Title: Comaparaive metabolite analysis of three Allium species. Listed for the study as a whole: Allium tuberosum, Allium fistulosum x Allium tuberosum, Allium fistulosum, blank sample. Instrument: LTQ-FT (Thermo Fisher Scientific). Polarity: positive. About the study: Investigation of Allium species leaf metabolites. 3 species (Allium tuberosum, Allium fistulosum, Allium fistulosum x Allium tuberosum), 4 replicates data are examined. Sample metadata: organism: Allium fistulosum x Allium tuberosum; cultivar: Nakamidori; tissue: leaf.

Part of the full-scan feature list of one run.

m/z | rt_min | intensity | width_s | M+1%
810.295 | 3.34 | 2.3e4 | 9 | -
811.942 | 3.34 | 2.2e4 | 14 | -
811.342 | 3.34 | 2.2e4 | 9 | -
480.985 | 3.34 | 2.1e4 | 17 | -
810.319 | 3.34 | 2.0e4 | 10 | -
1185.653 | 3.34 | 2.0e4 | 14 | 72
379.039 | 3.34 | 1.8e4 | 61 | -
810.307 | 3.34 | 1.8e4 | 7 | -
478.988 | 3.34 | 1.7e4 | 12 | -
810.282 | 3.34 | 1.6e4 | 16 | -
311.988 | 3.34 | 1.4e4 | 9 | -
307.993 | 3.42 | 1.5e4 | 12 | -
313.992 | 3.51 | 2.0e4 | 7 | -
811.876 | 3.51 | 1.4e4 | 33 | -
309.993 | 3.54 | 3.0e4 | 38 | 16
311.001 | 3.61 | 6.7e4 | 12 | -
307.997 | 3.61 | 3.6e4 | 16 | -
310.004 | 3.61 | 1.4e4 | 4 | -
376.039 | 3.63 | 8.2e4 | 20 | -
378.036 | 3.63 | 6.9e4 | 9 | -
310.002 | 3.63 | 4.2e4 | 6 | -
415.449 | 3.66 | 1.7e4 | 20 | -
265.954 | 3.68 | 7.3e4 | 9 | -
548.271 | 3.71 | 1.8e4 | 38 | -
378.035 | 3.73 | 6.4e4 | 20 | -
309.004 | 3.73 | 6.3e4 | 10 | -
267.951 | 3.73 | 5.1e4 | 25 | -
380.033 | 3.73 | 3.3e4 | 22 | -
816.971 | 3.73 | 2.5e4 | 26 | -
313.992 | 3.73 | 2.1e4 | 17 | -
610.276 | 3.78 | 1.0e5 | 10 | -
309.005 | 3.78 | 5.8e4 | 9 | -
310.001 | 3.85 | 3.3e4 | 4 | -
610.295 | 3.92 | 6.2e4 | 17 | -
540.613 | 3.97 | 6.3e4 | 9 | -
1361.769 | 3.97 | 5.5e4 | 23 | -
1101.667 | 3.97 | 3.6e4 | 96 | -
312.998 | 3.97 | 2.9e4 | 25 | -
313.992 | 3.97 | 2.9e4 | 13 | -
810.974 | 3.97 | 1.9e4 | 13 | -
812.977 | 3.97 | 1.8e4 | 58 | -
1186.659 | 3.97 | 1.6e4 | 28 | -
681.581 | 3.97 | 1.5e4 | 9 | -
480.985 | 3.97 | 1.4e4 | 76 | -
579.272 | 3.97 | 1.4e4 | 85 | -
810.277 | 3.97 | 1.4e4 | 10 | 81
821.398 | 3.97 | 1.4e4 | 12 | -
265.954 | 4.00 | 5.9e4 | 22 | -
541.283 | 4.00 | 1.5e4 | 23 | -
415.449 | 4.02 | 1.6e4 | 13 | -
313.992 | 4.05 | 2.0e4 | 19 | -
236.184 | 4.09 | 4.9e4 | 13 | -
553.932 | 4.12 | 1.7e4 | 12 | -
811.377 | 4.14 | 2.7e4 | 6 | -
265.954 | 4.24 | 5.5e4 | 16 | -
811.390 | 4.27 | 3.7e4 | 32 | -
308.005 | 4.27 | 3.0e4 | 7 | -
553.932 | 4.27 | 2.2e4 | 12 | -
376.039 | 4.29 | 9.2e4 | 15 | -
309.005 | 4.29 | 7.0e4 | 19 | -
236.184 | 4.29 | 5.1e4 | 25 | -
307.997 | 4.29 | 3.5e4 | 28 | -
376.041 | 4.41 | 7.9e4 | 9 | -
819.002 | 4.41 | 5.8e4 | 9 | -
818.005 | 4.41 | 3.6e4 | 7 | -
1217.599 | 4.41 | 2.6e4 | 9 | -
818.935 | 4.41 | 2.1e4 | 9 | -
313.992 | 4.46 | 2.3e4 | 15 | -
609.314 | 4.51 | 2.2e4 | 22 | -
821.909 | 4.51 | 1.7e4 | 57 | -
265.954 | 4.53 | 5.5e4 | 16 | -
816.970 | 4.53 | 2.4e4 | 19 | -
814.973 | 4.53 | 1.9e4 | 21 | -
267.952 | 4.56 | 4.6e4 | 15 | -
269.948 | 4.56 | 1.4e4 | 52 | -
821.900 | 4.58 | 1.8e4 | 13 | -
265.954 | 4.73 | 8.1e4 | 25 | -
540.614 | 4.73 | 8.0e4 | 6 | -
267.951 | 4.73 | 6.5e4 | 13 | -
1362.272 | 4.73 | 2.9e4 | 38 | -
1119.732 | 4.73 | 2.6e4 | 16 | -
814.974 | 4.73 | 2.3e4 | 7 | -
415.198 | 4.73 | 2.1e4 | 31 | -
540.939 | 4.73 | 1.9e4 | 12 | -
811.877 | 4.73 | 1.9e4 | 12 | -
553.254 | 4.73 | 1.9e4 | 19 | 109
641.273 | 4.73 | 1.8e4 | 9 | -
829.374 | 4.73 | 1.7e4 | 7 | 84
810.306 | 4.73 | 1.7e4 | 15 | -
818.968 | 4.73 | 1.7e4 | 13 | -
811.457 | 4.73 | 1.7e4 | 12 | -
380.034 | 4.75 | 2.7e4 | 10 | -
821.409 | 4.75 | 1.8e4 | 29 | -
376.039 | 4.78 | 1.0e5 | 10 | -
267.952 | 4.78 | 4.2e4 | 12 | -
811.377 | 4.80 | 4.0e4 | 41 | -
540.948 | 4.90 | 4.2e4 | 7 | -
609.313 | 4.90 | 3.4e4 | 15 | -
379.039 | 4.90 | 2.1e4 | 34 | -
309.990 | 4.90 | 1.9e4 | 15 | -
830.897 | 4.90 | 1.8e4 | 36 | -
541.283 | 4.90 | 1.6e4 | 28 | -
810.475 | 4.90 | 1.5e4 | 80 | 80
376.038 | 4.92 | 7.0e4 | 13 | -
235.182 | 4.92 | 3.3e4 | 6 | -
547.937 | 4.92 | 1.5e4 | 19 | -
236.184 | 5.02 | 4.5e4 | 7 | -
309.005 | 5.07 | 5.4e4 | 17 | -
380.033 | 5.07 | 2.7e4 | 19 | -
376.039 | 5.09 | 7.7e4 | 19 | -
312.999 | 5.09 | 2.0e4 | 31 | -
378.037 | 5.12 | 5.7e4 | 7 | -
309.990 | 5.21 | 1.7e4 | 12 | 25
307.994 | 5.26 | 1.5e4 | 20 | -
376.039 | 5.38 | 8.7e4 | 28 | -
309.993 | 5.38 | 3.6e4 | 12 | -
313.992 | 5.38 | 2.4e4 | 23 | -
641.273 | 5.38 | 1.8e4 | 58 | -
814.974 | 5.41 | 2.3e4 | 17 | 42
311.001 | 5.50 | 6.3e4 | 20 | -
811.377 | 5.53 | 3.5e4 | 15 | -
312.999 | 5.53 | 2.6e4 | 16 | -
609.314 | 5.53 | 2.4e4 | 15 | -
269.948 | 5.53 | 1.6e4 | 15 | -
236.184 | 5.55 | 5.0e4 | 31 | -
380.033 | 5.55 | 3.3e4 | 34 | -
311.998 | 5.55 | 1.8e4 | 13 | -
1080.224 | 5.58 | 1.5e4 | 60 | -
307.997 | 5.70 | 3.6e4 | 4 | -
811.389 | 5.70 | 2.9e4 | 13 | -
265.954 | 5.72 | 5.6e4 | 6 | -
311.992 | 5.72 | 2.0e4 | 12 | -
313.993 | 5.75 | 2.0e4 | 10 | -
817.006 | 5.75 | 1.4e4 | 12 | -
311.001 | 5.80 | 6.2e4 | 9 | -
265.954 | 5.80 | 6.1e4 | 13 | -
307.997 | 5.87 | 2.5e4 | 7 | -
810.974 | 5.94 | 1.8e4 | 9 | -
548.271 | 5.94 | 1.6e4 | 17 | -
819.000 | 5.97 | 7.1e4 | 7 | -
309.005 | 5.97 | 6.5e4 | 10 | -
810.952 | 5.97 | 4.9e4 | 13 | -
1217.599 | 5.97 | 2.6e4 | 6 | 101
818.934 | 5.97 | 2.6e4 | 10 | -
820.997 | 5.97 | 2.1e4 | 10 | -
265.955 | 5.99 | 5.7e4 | 7 | -
816.971 | 5.99 | 2.7e4 | 7 | -
313.992 | 5.99 | 2.4e4 | 16 | -
810.455 | 6.01 | 3.3e4 | 10 | 104
311.992 | 6.01 | 1.8e4 | 13 | -
267.952 | 6.04 | 5.3e4 | 12 | -
811.877 | 6.06 | 1.5e4 | 7 | -
265.954 | 6.09 | 4.4e4 | 6 | -
667.230 | 6.19 | 8.7e4 | 7 | -
505.177 | 6.19 | 7.4e4 | 7 | -
783.217 | 6.19 | 2.5e4 | 7 | -
379.088 | 6.22 | 2.7e4 | 12 | -
469.120 | 6.22 | 2.7e4 | 12 | -
343.123 | 6.22 | 2.5e4 | 10 | -
478.125 | 6.25 | 8.0e4 | 12 | -
279.048 | 6.25 | 2.1e4 | 12 | -
388.094 | 6.28 | 9.1e4 | 14 | 39
462.182 | 6.28 | 6.1e4 | 8 | -
594.109 | 6.28 | 5.1e4 | 12 | -
478.627 | 6.28 | 2.2e4 | 10 | -
414.045 | 6.31 | 8.9e4 | 12 | -
298.062 | 6.31 | 8.3e4 | 12 | -
353.084 | 6.31 | 4.8e4 | 7 | -
624.083 | 6.31 | 4.4e4 | 12 | -
537.150 | 6.31 | 4.4e4 | 12 | -
413.105 | 6.31 | 3.8e4 | 7 | -
657.245 | 6.31 | 3.6e4 | 7 | -
444.020 | 6.31 | 3.1e4 | 10 | -
466.159 | 6.31 | 2.1e4 | 7 | -
606.072 | 6.31 | 1.9e4 | 9 | -
249.206 | 6.34 | 6.7e4 | 12 | -
625.091 | 6.34 | 5.1e4 | 10 | -
445.027 | 6.34 | 4.0e4 | 10 | -
463.130 | 6.36 | 7.8e4 | 30 | -
1190.438 | 6.36 | 2.9e4 | 7 | -
607.080 | 6.39 | 2.8e4 | 9 | -
157.096 | 6.42 | 3.5e4 | 9 | -
464.130 | 6.45 | 2.5e4 | 16 | -
364.269 | 6.48 | 8.6e4 | 10 | -
157.098 | 6.48 | 3.8e4 | 7 | -
223.463 | 6.48 | 2.5e4 | 14 | -
343.123 | 6.54 | 8.2e4 | 9 | -
847.291 | 6.54 | 6.9e4 | 8 | -
667.227 | 6.54 | 5.5e4 | 11 | -
490.176 | 6.57 | 9.5e4 | 15 | -
505.176 | 6.57 | 6.7e4 | 8 | -
255.097 | 6.57 | 6.5e4 | 6 | -
487.165 | 6.57 | 5.9e4 | 11 | -
523.186 | 6.57 | 5.4e4 | 8 | -
325.116 | 6.57 | 2.7e4 | 9 | -
1225.874 | 6.60 | 9.2e4 | 9 | 91
1080.267 | 6.60 | 6.9e4 | 10 | -
537.149 | 6.60 | 5.3e4 | 10 | -
360.154 | 6.60 | 2.5e4 | 18 | -
205.118 | 6.64 | 1.0e5 | 8 | -
783.216 | 6.64 | 8.9e4 | 15 | 52
240.052 | 6.64 | 7.9e4 | 8 | -
441.100 | 6.64 | 4.1e4 | 20 | -
222.097 | 6.64 | 3.0e4 | 9 | -
503.070 | 6.67 | 9.5e4 | 7 | -
465.127 | 6.67 | 2.2e4 | 17 | -
380.032 | 6.70 | 9.7e4 | 22 | 25
330.140 | 6.70 | 5.9e4 | 10 | -
480.157 | 6.70 | 4.1e4 | 15 | -
609.258 | 6.70 | 3.1e4 | 18 | -
981.473 | 6.70 | 2.7e4 | 6 | 110
609.300 | 6.70 | 2.6e4 | 13 | -
294.264 | 6.70 | 2.5e4 | 15 | -
602.078 | 6.70 | 2.2e4 | 10 | -
224.012 | 6.70 | 1.7e4 | 10 | -
508.188 | 6.72 | 2.7e4 | 11 | -
315.093 | 6.75 | 5.5e4 | 16 | -
265.972 | 6.75 | 3.9e4 | 9 | -
306.998 | 6.75 | 3.4e4 | 8 | -
554.176 | 6.75 | 2.3e4 | 13 | -
610.294 | 6.75 | 1.9e4 | 13 | -
377.041 | 6.77 | 4.0e4 | 15 | -
195.088 | 6.77 | 3.4e4 | 19 | -
340.124 | 6.77 | 2.5e4 | 8 | -
1027.381 | 6.77 | 2.0e4 | 6 | -
263.016 | 6.80 | 7.4e4 | 11 | -
389.112 | 6.80 | 6.8e4 | 20 | -
1101.695 | 6.80 | 5.4e4 | 19 | -
270.118 | 6.80 | 4.0e4 | 9 | -
1118.723 | 6.80 | 2.6e4 | 13 | -
540.612 | 6.80 | 2.6e4 | 9 | 85
810.433 | 6.80 | 1.6e4 | 11 | 79
349.033 | 6.83 | 9.1e4 | 6 | -
382.043 | 6.83 | 5.9e4 | 5 | -
537.149 | 6.83 | 5.6e4 | 13 | -
204.087 | 6.83 | 3.0e4 | 5 | -
611.168 | 6.83 | 1.8e4 | 17 | -
516.137 | 6.93 | 7.7e4 | 9 | -
235.180 | 7.00 | 9.5e4 | 8 | -
380.031 | 7.00 | 6.8e4 | 5 | -
249.205 | 7.00 | 4.2e4 | 8 | -
321.961 | 7.06 | 5.0e4 | 13 | -
180.069 | 7.06 | 3.0e4 | 8 | -
275.980 | 7.09 | 5.6e4 | 10 | -
649.217 | 7.14 | 9.1e4 | 15 | -
222.061 | 7.17 | 3.6e4 | 11 | -
464.129 | 7.17 | 3.6e4 | 24 | -
537.149 | 7.20 | 5.0e4 | 324 | -
275.980 | 7.20 | 4.1e4 | 22 | -
224.011 | 7.22 | 3.5e4 | 23 | -
681.572 | 7.22 | 2.8e4 | 10 | -
236.184 | 7.22 | 2.3e4 | 36 | -
115.086 | 7.22 | 1.8e4 | 13 | -
178.053 | 7.25 | 5.7e4 | 20 | -
336.001 | 7.25 | 2.5e4 | 23 | -
378.025 | 7.28 | 1.7e4 | 33 | -
376.032 | 7.28 | 1.4e4 | 47 | -
508.187 | 7.30 | 3.4e4 | 18 | -
582.206 | 7.33 | 2.5e4 | 22 | -
611.167 | 7.36 | 2.5e4 | 28 | -
389.111 | 7.39 | 5.7e4 | 58 | 42
410.037 | 7.42 | 3.6e4 | 15 | -
666.243 | 7.42 | 2.8e4 | 12 | -
205.064 | 7.45 | 3.2e4 | 7 | -
266.232 | 7.45 | 2.7e4 | 15 | -
391.284 | 7.45 | 2.3e4 | 17 | -
1119.724 | 7.45 | 2.1e4 | 59 | -
195.087 | 7.45 | 2.0e4 | 20 | -
531.064 | 7.47 | 2.9e4 | 14 | -
554.175 | 7.50 | 3.5e4 | 83 | -
609.257 | 7.50 | 3.3e4 | 36 | 37
810.373 | 7.50 | 2.9e4 | 27 | 81
178.054 | 7.50 | 2.7e4 | 8 | -
540.612 | 7.50 | 2.3e4 | 27 | -
480.157 | 7.53 | 5.3e4 | 43 | -
397.042 | 7.53 | 4.5e4 | 13 | -
577.105 | 7.53 | 2.3e4 | 10 | -
610.210 | 7.53 | 1.5e4 | 19 | -
266.232 | 7.56 | 4.1e4 | 12 | -
605.137 | 7.56 | 3.6e4 | 10 | -
438.069 | 7.56 | 3.5e4 | 10 | -
377.041 | 7.56 | 3.4e4 | 68 | -
739.158 | 7.56 | 3.3e4 | 10 | -
380.032 | 7.61 | 8.5e4 | 38 | -
811.917 | 7.61 | 2.9e4 | 56 | -
376.042 | 7.61 | 2.6e4 | 43 | -
1102.698 | 7.64 | 3.7e4 | 104 | 33
150.058 | 7.64 | 1.5e4 | 11 | -
380.975 | 7.67 | 3.1e4 | 23 | -
249.206 | 7.72 | 6.2e4 | 30 | -
855.169 | 7.72 | 3.9e4 | 27 | -
907.431 | 7.72 | 2.1e4 | 25 | -
625.275 | 7.72 | 1.4e4 | 23 | -
631.007 | 7.75 | 1.0e5 | 18 | -
210.061 | 7.75 | 7.2e4 | 22 | -
439.984 | 7.75 | 3.4e4 | 12 | -
839.102 | 7.75 | 2.9e4 | 17 | -
423.017 | 7.75 | 2.7e4 | 18 | -
647.087 | 7.75 | 1.7e4 | 27 | -
230.990 | 7.78 | 4.2e4 | 13 | -
629.999 | 7.78 | 3.7e4 | 18 | -
875.945 | 7.78 | 3.1e4 | 18 | -
536.958 | 7.78 | 2.6e4 | 20 | -
683.919 | 7.78 | 1.9e4 | 13 | -
385.957 | 7.78 | 1.8e4 | 12 | -
437.964 | 7.78 | 1.5e4 | 17 | -
646.067 | 7.81 | 7.8e4 | 28 | -
406.138 | 7.81 | 2.9e4 | 85 | -
402.088 | 7.81 | 2.5e4 | 15 | -
209.102 | 7.81 | 2.3e4 | 20 | -
195.088 | 7.81 | 2.2e4 | 20 | -
378.039 | 7.81 | 2.2e4 | 35 | -
394.339 | 7.81 | 1.7e4 | 15 | -
230.991 | 7.83 | 3.9e4 | 8 | -
524.102 | 7.83 | 2.7e4 | 20 | -
437.980 | 7.83 | 2.1e4 | 17 | -
456.991 | 7.83 | 1.8e4 | 13 | -
1103.703 | 7.83 | 1.5e4 | 26 | -
609.291 | 7.86 | 4.7e4 | 20 | -
906.428 | 7.86 | 4.5e4 | 30 | 89
294.264 | 7.86 | 2.8e4 | 53 | -
287.980 | 7.86 | 2.8e4 | 23 | -
556.173 | 7.86 | 1.7e4 | 17 | -
647.054 | 7.86 | 1.4e4 | 15 | -
385.957 | 7.89 | 1.8e4 | 24 | -
619.044 | 7.92 | 8.7e4 | 8 | -
427.017 | 7.92 | 4.5e4 | 8 | -
618.036 | 7.92 | 4.5e4 | 8 | -
635.112 | 7.92 | 2.9e4 | 8 | -
381.035 | 7.92 | 2.4e4 | 74 | -
178.053 | 7.95 | 3.6e4 | 23 | -
330.010 | 7.95 | 1.4e4 | 30 | -
209.102 | 7.97 | 2.8e4 | 37 | -
465.127 | 7.97 | 1.8e4 | 27 | -
481.156 | 7.97 | 1.6e4 | 78 | -
455.048 | 8.00 | 8.9e4 | 45 | -
333.986 | 8.00 | 3.1e4 | 41 | -
195.088 | 8.00 | 2.8e4 | 21 | -
230.990 | 8.00 | 2.3e4 | 14 | -
540.612 | 8.03 | 1.8e4 | 33 | -
622.593 | 8.03 | 1.4e4 | 30 | -
391.284 | 8.06 | 2.2e4 | 238 | -
380.032 | 8.08 | 9.5e4 | 289 | -
810.399 | 8.08 | 2.7e4 | 15 | -
378.039 | 8.11 | 1.9e4 | 103 | -
236.184 | 8.11 | 1.8e4 | 14 | -
370.080 | 8.11 | 1.5e4 | 19 | -
178.054 | 8.14 | 4.8e4 | 6 | -
376.043 | 8.14 | 1.9e4 | 12 | -
380.975 | 8.16 | 3.6e4 | 13 | -
178.053 | 8.19 | 6.2e4 | 8 | -
363.996 | 8.19 | 3.2e4 | 8 | -
609.259 | 8.19 | 2.5e4 | 23 | -
377.041 | 8.21 | 2.9e4 | 49 | 37
810.433 | 8.21 | 2.2e4 | 84 | -
538.148 | 8.21 | 1.8e4 | 38 | -
797.164 | 8.24 | 2.0e4 | 32 | -
588.062 | 8.26 | 3.1e4 | 33 | -
610.294 | 8.26 | 1.7e4 | 35 | -
178.053 | 8.29 | 7.1e4 | 16 | -
230.990 | 8.32 | 1.5e4 | 11 | -
198.185 | 8.32 | 1.4e4 | 28 | -
739.158 | 8.34 | 2.2e4 | 28 | -
378.027 | 8.34 | 1.4e4 | 117 | -
195.088 | 8.37 | 2.1e4 | 6 | -
380.975 | 8.39 | 3.5e4 | 25 | -
379.967 | 8.42 | 6.4e4 | 45 | -
275.980 | 8.45 | 4.0e4 | 20 | -
438.069 | 8.45 | 2.3e4 | 29 | -
589.070 | 8.45 | 1.8e4 | 36 | -
605.137 | 8.45 | 1.7e4 | 41 | -
363.996 | 8.50 | 8.7e4 | 24 | -
397.043 | 8.50 | 3.3e4 | 39 | -
271.001 | 8.50 | 3.2e4 | 40 | -
322.969 | 8.50 | 2.2e4 | 14 | -
443.048 | 8.50 | 1.8e4 | 25 | -
229.975 | 8.50 | 1.5e4 | 27 | -
274.972 | 8.50 | 1.4e4 | 19 | -
321.962 | 8.53 | 2.7e4 | 25 | -
178.053 | 8.55 | 7.1e4 | 18 | -
531.064 | 8.55 | 4.2e4 | 24 | -
275.980 | 8.55 | 3.9e4 | 6 | -
530.056 | 8.55 | 1.5e4 | 16 | -
294.264 | 8.58 | 2.3e4 | 105 | -
405.023 | 8.58 | 1.7e4 | 21 | -
178.054 | 8.58 | 1.5e4 | 16 | -
275.980 | 8.63 | 3.0e4 | 19 | -
810.399 | 8.66 | 3.1e4 | 35 | -
195.088 | 8.71 | 3.2e4 | 56 | -
205.064 | 8.71 | 1.4e4 | 38 | -
610.210 | 8.79 | 1.5e4 | 49 | -
266.232 | 8.82 | 3.1e4 | 58 | -
612.208 | 8.87 | 1.9e4 | 44 | -
182.985 | 8.90 | 1.4e4 | 23 | -
236.184 | 8.93 | 1.5e4 | 6 | -
224.012 | 8.98 | 3.3e4 | 49 | -
312.027 | 9.09 | 1.7e4 | 16 | -
376.042 | 9.14 | 1.9e4 | 45 | -
224.012 | 9.22 | 2.9e4 | 7 | -
609.289 | 9.42 | 4.3e4 | 92 | -
